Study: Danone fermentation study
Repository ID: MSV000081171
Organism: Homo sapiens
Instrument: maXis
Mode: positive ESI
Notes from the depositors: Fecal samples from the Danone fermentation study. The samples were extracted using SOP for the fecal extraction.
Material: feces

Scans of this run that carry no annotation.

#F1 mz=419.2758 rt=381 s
89.0618 40
163.0744 257
163.1149 30
297.2894 26
319.2326 36
345.1466 28
357.2368 29
389.2227 26
417.2545 46
419.2758 999

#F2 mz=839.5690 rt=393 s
85.0960 6
133.0846 10
177.1086 8
501.2633 9
835.6241 31
836.6212 33
837.5455 7
837.6049 6
837.6212 7
839.5696 999

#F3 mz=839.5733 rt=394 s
89.0609 9
133.0871 15
177.1122 13
337.0999 7
501.2591 104
502.2555 35
835.6188 48
836.6169 23
837.6240 10
839.5704 999

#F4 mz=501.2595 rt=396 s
215.0423 42
320.1438 32
345.1437 40
371.1202 48
401.2049 30
427.1866 59
445.1941 59
498.3214 56
498.8205 32
501.2596 999

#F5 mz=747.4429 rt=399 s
179.0681 25
259.0345 30
315.0965 49
333.1080 33
389.1699 70
445.2329 999
446.2360 284
447.2398 48

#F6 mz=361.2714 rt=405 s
83.0122 14
89.0217 14
105.0325 26
163.0745 187
183.0798 18
198.1298 32
278.2692 14
351.1937 15
353.1556 14
361.2708 999

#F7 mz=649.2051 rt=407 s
149.0583 89
337.0472 34
337.1045 999
338.1102 191
339.1078 32
365.1321 44
647.4365 64
649.2058 443

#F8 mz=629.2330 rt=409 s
175.1089 47
261.1141 60
262.1120 65
337.1094 76
409.1224 78
429.3750 47
507.1909 66
627.3313 43
627.4158 49
629.2389 999

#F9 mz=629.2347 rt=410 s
149.0603 44
261.1089 166
314.2811 48
325.1940 44
337.1046 163
338.1078 87
409.1279 127
446.3734 66
627.3989 42
629.2369 999

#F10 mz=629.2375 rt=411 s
133.0842 33
261.1081 148
317.1885 33
337.1036 63
338.1116 57
409.1285 124
428.3619 39
507.1980 47
611.4738 53
629.2364 999

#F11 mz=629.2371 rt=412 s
149.0558 41
261.1116 134
325.1960 42
409.1279 168
410.1313 67
507.2115 65
611.4905 40
612.4912 36
627.4001 36
629.2370 999

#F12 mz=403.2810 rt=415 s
123.0792 52
125.0150 54
163.0758 135
311.3025 58
388.3033 66
400.2901 64
401.1672 50
401.2616 82
401.3166 318
403.2829 999
